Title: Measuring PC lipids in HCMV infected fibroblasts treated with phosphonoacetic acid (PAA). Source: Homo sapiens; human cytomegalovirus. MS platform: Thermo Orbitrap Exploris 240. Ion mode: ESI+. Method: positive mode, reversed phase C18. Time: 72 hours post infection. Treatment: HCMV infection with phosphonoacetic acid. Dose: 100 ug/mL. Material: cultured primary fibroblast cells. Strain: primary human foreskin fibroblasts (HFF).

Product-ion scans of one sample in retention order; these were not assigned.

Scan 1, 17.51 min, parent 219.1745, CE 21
m/z	abundance
131.9651	0.02
134.0755	0.02
189.1705	0.02
202.0655	0.04
219.1745	1.00

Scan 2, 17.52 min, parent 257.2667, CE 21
m/z	abundance
83.9172	0.01
162.2127	0.01
195.0126	0.03
196.0053	0.01
203.0853	0.05
257.2670	1.00

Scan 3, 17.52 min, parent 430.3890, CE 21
m/z	abundance
53.0396	0.05
60.0809	0.17
64.9774	0.12
98.9844	0.06
111.0469	0.05
119.9222	0.06
126.9327	0.05
158.9640	1.00
275.3463	0.06
339.7342	0.06
430.3910	0.09

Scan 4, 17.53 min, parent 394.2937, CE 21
m/z	abundance
53.0174	0.27
117.9636	0.28
150.0267	0.51
209.1171	1.00
251.9181	0.28
271.8831	0.29
341.0674	0.32
370.9334	0.29

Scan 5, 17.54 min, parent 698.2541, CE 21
m/z	abundance
102.1277	0.72
146.1031	0.59
221.0843	1.00
668.0799	0.60

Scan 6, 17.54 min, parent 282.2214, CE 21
m/z	abundance
92.9628	0.04
134.1556	0.05
282.2215	1.00

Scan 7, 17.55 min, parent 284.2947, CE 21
m/z	abundance
284.0563	0.01
284.2946	1.00

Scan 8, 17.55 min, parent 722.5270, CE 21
m/z	abundance
202.0655	0.03
232.0429	0.02
290.7482	0.02
495.2669	0.10
551.3305	0.20
607.3911	0.31
608.3923	0.03
663.4540	0.27
722.5270	1.00

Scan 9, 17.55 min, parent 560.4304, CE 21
m/z	abundance
120.0010	0.49
169.8439	0.48
170.1542	1.00
212.1884	0.55
260.8401	0.41
310.0996	0.46
392.6664	0.57

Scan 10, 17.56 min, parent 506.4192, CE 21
m/z	abundance
55.0868	0.81
102.1281	1.00
117.9057	0.92
136.0227	0.82
187.9506	0.92
203.1765	0.88
236.9956	0.83
354.2392	0.98

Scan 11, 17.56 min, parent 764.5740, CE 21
m/z	abundance
102.1277	1.00
607.3900	0.01
663.4527	0.01
764.5739	0.37

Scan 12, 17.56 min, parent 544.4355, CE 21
m/z	abundance
140.0501	0.45
167.9933	0.46
173.0962	0.55
227.0833	1.00
297.0033	0.58
527.3943	0.50

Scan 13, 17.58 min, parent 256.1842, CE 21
m/z	abundance
125.1072	0.01
194.0093	0.04
256.1840	1.00

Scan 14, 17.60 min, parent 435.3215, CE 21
m/z	abundance
57.0499	0.27
60.0555	0.28
124.0464	0.26
216.8644	0.30
219.2524	0.31
374.0798	0.25
435.3257	1.00

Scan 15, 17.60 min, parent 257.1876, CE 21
m/z	abundance
60.0032	0.01
85.9546	0.01
134.0603	0.01
142.0368	0.01
157.1284	0.01
159.0289	0.01
194.0093	0.01
195.0132	0.02
196.0048	0.01
202.0691	0.01
257.1875	1.00

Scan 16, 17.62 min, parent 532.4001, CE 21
m/z	abundance
60.9399	0.32
77.9464	0.24
142.1226	1.00
149.8833	0.26
181.8140	0.24
281.1920	0.26

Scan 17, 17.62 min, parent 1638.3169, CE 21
m/z	abundance
290.0782	1.00
331.0757	0.72
469.3280	0.77
469.9828	0.79
556.4655	0.83
1160.9712	0.82
1195.4164	0.89

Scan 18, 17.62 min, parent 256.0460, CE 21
m/z	abundance
125.1073	0.09
194.0093	0.65
256.0458	1.00

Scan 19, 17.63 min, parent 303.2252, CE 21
m/z	abundance
88.1121	0.10
102.1277	1.00
153.8367	0.07
223.2813	0.07

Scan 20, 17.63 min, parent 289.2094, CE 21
m/z	abundance
84.0288	0.11
88.1121	1.00
129.9197	0.12
194.7902	0.13
202.0657	0.19

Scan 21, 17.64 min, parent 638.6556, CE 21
m/z	abundance
81.9791	0.13
85.9080	0.14
102.1276	1.00
160.9901	0.13
164.8497	0.13
249.8235	0.13
284.7141	0.15

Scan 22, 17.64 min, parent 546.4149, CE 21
m/z	abundance
62.9712	0.32
80.9481	0.32
156.1383	1.00
214.1864	0.28
226.7669	0.31
442.0009	0.31

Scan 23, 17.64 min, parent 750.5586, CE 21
m/z	abundance
88.1120	1.00
607.3903	0.01
750.5580	0.61

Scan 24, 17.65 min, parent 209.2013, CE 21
m/z	abundance
149.0232	0.04
209.2010	1.00

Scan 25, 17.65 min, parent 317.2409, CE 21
m/z	abundance
78.9833	0.09
81.9819	0.08
102.1277	1.00
220.0927	0.08
247.2773	0.08
286.9386	0.08

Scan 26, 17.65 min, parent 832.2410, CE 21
m/z	abundance
120.1285	0.08
158.9638	0.06
221.0840	0.14
281.0510	0.09
285.0087	0.08
299.0631	0.21
355.0696	0.60
359.0285	0.11
415.0358	0.11
429.0885	0.07
832.2375	1.00

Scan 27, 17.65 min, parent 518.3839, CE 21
m/z	abundance
54.9663	0.26
128.1070	1.00
155.1271	0.26
157.8910	0.23
210.0629	0.24
235.1460	0.23
255.0551	0.23
317.0468	0.23
317.3541	0.28
412.3463	0.23
425.1661	0.23

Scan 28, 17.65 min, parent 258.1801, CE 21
m/z	abundance
98.9820	0.03
196.0054	0.11
198.1851	0.04
216.2750	0.03
222.0723	0.03
258.1789	1.00

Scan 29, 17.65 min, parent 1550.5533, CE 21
m/z	abundance
355.0727	0.85
471.4695	0.78
505.0446	0.80
589.7142	0.99
693.8584	1.00
698.4190	0.77
708.4996	0.80
987.2603	0.78

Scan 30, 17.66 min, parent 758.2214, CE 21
m/z	abundance
149.0448	0.08
221.0846	0.04
225.0429	0.05
239.0952	0.09
281.0508	0.14
299.0622	0.30
341.0175	0.09
355.0698	0.10
359.0287	0.17
415.0369	0.13
429.0889	0.11
503.1071	0.09
600.0800	0.03
758.2225	1.00

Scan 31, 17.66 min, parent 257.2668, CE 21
m/z	abundance
59.9346	0.01
62.9777	0.01
117.1395	0.01
194.0096	0.01
195.0128	0.03
196.0057	0.01
202.0656	0.02
233.1228	0.01
257.2670	1.00

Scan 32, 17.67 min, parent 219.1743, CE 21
m/z	abundance
83.0695	0.02
89.1015	0.02
202.2438	0.02
219.1742	1.00

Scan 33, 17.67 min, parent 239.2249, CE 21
m/z	abundance
102.1277	1.00

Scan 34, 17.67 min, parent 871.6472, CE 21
m/z	abundance
108.0105	0.13
109.9257	0.11
209.2014	1.00
232.7748	0.12
241.0693	0.12
291.6925	0.15
354.3529	0.14
392.8848	0.14
501.3471	0.14
511.3701	0.12
810.2523	0.14
871.6409	0.14

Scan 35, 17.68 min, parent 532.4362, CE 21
m/z	abundance
142.1226	1.00
230.7475	0.23
233.0311	0.24
431.8416	0.30

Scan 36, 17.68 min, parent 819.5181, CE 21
m/z	abundance
141.8188	0.82
156.1746	0.98
322.3657	0.89
379.6737	0.98
398.1655	0.86
644.0657	1.00
766.4193	0.95
804.9862	0.90

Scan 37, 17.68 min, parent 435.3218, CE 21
m/z	abundance
77.2355	0.71
85.1192	0.83
91.9452	0.65
105.3514	0.72
114.6718	0.70
115.5565	0.72
164.3967	1.00

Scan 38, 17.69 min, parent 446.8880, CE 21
m/z	abundance
54.9059	0.56
75.0603	0.60
76.9428	0.50
138.1807	0.56
149.0239	0.71
174.9380	1.00
232.1686	0.61
397.6755	0.59

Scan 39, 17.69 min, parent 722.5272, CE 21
m/z	abundance
178.0937	0.03
200.8803	0.03
203.0367	0.03
213.0154	0.03
310.7536	0.03
354.1899	0.02
368.1425	0.03
371.2170	0.02
495.2658	0.10
551.3276	0.22
607.3914	0.30
611.2990	0.03
663.4532	0.31
722.5264	1.00

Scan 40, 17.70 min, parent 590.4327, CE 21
m/z	abundance
78.9969	0.14
102.1278	1.00
116.9327	0.12
154.0434	0.12
162.9130	0.12
244.9901	0.12
327.3667	0.13
512.0220	0.15
536.6981	0.13
570.0357	0.15
590.4319	0.26

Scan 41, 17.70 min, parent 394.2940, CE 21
m/z	abundance
150.0268	0.40
209.1178	1.00
229.0233	0.39
267.9318	0.31
394.2953	0.41

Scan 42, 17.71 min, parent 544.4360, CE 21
m/z	abundance
64.9777	0.58
71.8819	0.51
101.9895	0.47
154.1590	0.50
194.0476	0.48
215.1246	0.43
216.1452	0.53
227.0841	1.00
242.8959	0.62

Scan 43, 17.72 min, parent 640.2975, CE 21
m/z	abundance
102.1277	1.00
136.0096	0.18
266.1788	0.16
462.6906	0.17

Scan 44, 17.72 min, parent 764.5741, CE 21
m/z	abundance
102.1277	1.00
607.3889	0.01
764.5739	0.37

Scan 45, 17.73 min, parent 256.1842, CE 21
m/z	abundance
125.1072	0.01
194.0092	0.04
256.1840	1.00

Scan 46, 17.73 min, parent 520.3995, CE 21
m/z	abundance
58.0542	0.83
75.0787	0.73
102.1280	1.00
226.0509	0.77
355.8692	0.78
489.2936	0.71
497.0534	0.80

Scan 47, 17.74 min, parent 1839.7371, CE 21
m/z	abundance
190.5363	0.71
210.8999	0.78
372.8881	0.79
1022.0535	1.00

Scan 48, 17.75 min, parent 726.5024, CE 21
m/z	abundance
102.1276	1.00
198.8608	0.14
208.0398	0.12
658.9400	0.14
726.4982	0.18

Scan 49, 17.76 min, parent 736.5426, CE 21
m/z	abundance
118.9868	0.03
156.8020	0.02
254.2742	0.03
303.1910	0.03
551.3284	0.07
562.4369	0.03
606.5562	0.03
607.3902	0.12
663.4520	0.15
736.5422	1.00

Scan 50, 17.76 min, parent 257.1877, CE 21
m/z	abundance
149.0607	0.01
182.9837	0.01
195.0124	0.03
196.0053	0.01
222.0103	0.01
257.1876	1.00

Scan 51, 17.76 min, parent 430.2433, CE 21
m/z	abundance
60.0809	0.27
64.9774	0.14
98.9844	0.15
155.1487	0.08
158.9639	1.00
213.9286	0.11
430.2435	0.80

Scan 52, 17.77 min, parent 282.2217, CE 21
m/z	abundance
56.9855	0.03
108.0063	0.04
187.0368	0.04
237.1708	0.04
282.2218	1.00

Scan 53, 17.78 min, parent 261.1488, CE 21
m/z	abundance
118.9007	0.78
149.0232	1.00

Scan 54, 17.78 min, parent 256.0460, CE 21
m/z	abundance
125.1074	0.12
194.0093	0.58
256.0461	1.00

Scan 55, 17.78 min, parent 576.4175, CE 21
m/z	abundance
73.9253	0.51
88.1121	1.00
102.1278	0.63
106.9415	0.40
125.1108	0.43
235.2707	0.43
302.0499	0.45
339.0950	0.45

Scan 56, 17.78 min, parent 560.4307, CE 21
m/z	abundance
71.0772	0.40
89.9178	0.48
170.1541	1.00
326.3845	0.43

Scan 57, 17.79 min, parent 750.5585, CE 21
m/z	abundance
88.1120	1.00
551.3266	0.01
607.3896	0.02
663.4524	0.01
750.5576	0.58

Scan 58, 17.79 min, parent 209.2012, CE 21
m/z	abundance
149.0233	0.04
167.0337	0.01
209.2011	1.00

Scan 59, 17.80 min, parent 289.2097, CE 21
m/z	abundance
88.1119	1.00
106.9754	0.09
112.0590	0.09
164.8767	0.10
277.7282	0.10

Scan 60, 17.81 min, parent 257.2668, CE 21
m/z	abundance
75.9088	0.01
86.9096	0.01
112.8481	0.01
159.2060	0.01
195.0125	0.03
196.0054	0.01
257.2668	1.00
